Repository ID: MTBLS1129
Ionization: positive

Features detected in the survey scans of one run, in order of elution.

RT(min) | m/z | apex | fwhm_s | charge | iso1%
2.38 | 633.332 | 1.5e4 | 2 | 3 | 86
2.38 | 658.838 | 8.5e3 | 3 | 2 | 65
2.38 | 221.169 | 8.3e3 | 2 | - | -
2.38 | 484.742 | 7.9e3 | 2 | 2 | 52
2.38 | 484.992 | 7.4e3 | 2 | - | -
2.38 | 476.001 | 4.9e3 | 2 | - | -
2.38 | 718.038 | 4.6e3 | 2 | 3 | 121
2.38 | 114.090 | 4.4e3 | 2 | - | -
2.38 | 645.983 | 3.8e3 | 1 | 3 | 86
2.39 | 281.113 | 3.1e4 | 2 | - | -
2.39 | 532.527 | 1.5e4 | 2 | 2 | 59
2.39 | 332.181 | 6.9e3 | 2 | - | -
2.39 | 422.981 | 5.0e3 | 2 | - | -
2.39 | 682.372 | 4.8e3 | 2 | - | -
2.39 | 476.006 | 4.4e3 | 3 | - | -
2.39 | 718.050 | 4.1e3 | 2 | 3 | 136
2.39 | 532.779 | 1.8e4 | 2 | - | -
2.39 | 507.269 | 7.3e3 | 2 | - | -
2.39 | 709.706 | 6.0e3 | 2 | 3 | 111
2.39 | 231.907 | 5.0e3 | 3 | - | -
2.39 | 534.621 | 4.4e3 | 1 | 3 | 68
2.39 | 542.018 | 4.2e3 | 2 | 2 | 69
2.39 | 542.262 | 3.7e3 | 2 | - | -
2.39 | 533.282 | 3.7e3 | 2 | - | -
2.39 | 676.021 | 3.7e3 | 2 | 3 | 120
2.39 | 563.302 | 3.6e3 | 2 | 3 | 78
2.40 | 507.518 | 7.7e3 | 2 | 2 | 32
2.40 | 437.757 | 7.2e3 | 3 | 2 | 51
2.40 | 279.096 | 6.7e3 | 6 | - | -
2.40 | 422.726 | 4.0e3 | 2 | 2 | 51
2.40 | 443.237 | 3.7e3 | 3 | 2 | 47
2.40 | 437.261 | 1.6e4 | 2 | 2 | 47
2.40 | 564.793 | 9.0e3 | 2 | 2 | 59
2.40 | 565.043 | 7.6e3 | 3 | - | -
2.40 | 564.546 | 5.7e3 | 2 | - | -
2.40 | 692.042 | 5.6e3 | 2 | 3 | 112
2.40 | 493.011 | 5.4e3 | 2 | 2 | 47
2.40 | 493.265 | 4.6e3 | 2 | - | -
2.41 | 590.301 | 6.4e3 | 3 | - | -
2.41 | 590.307 | 7.3e3 | 2 | 1 | 24
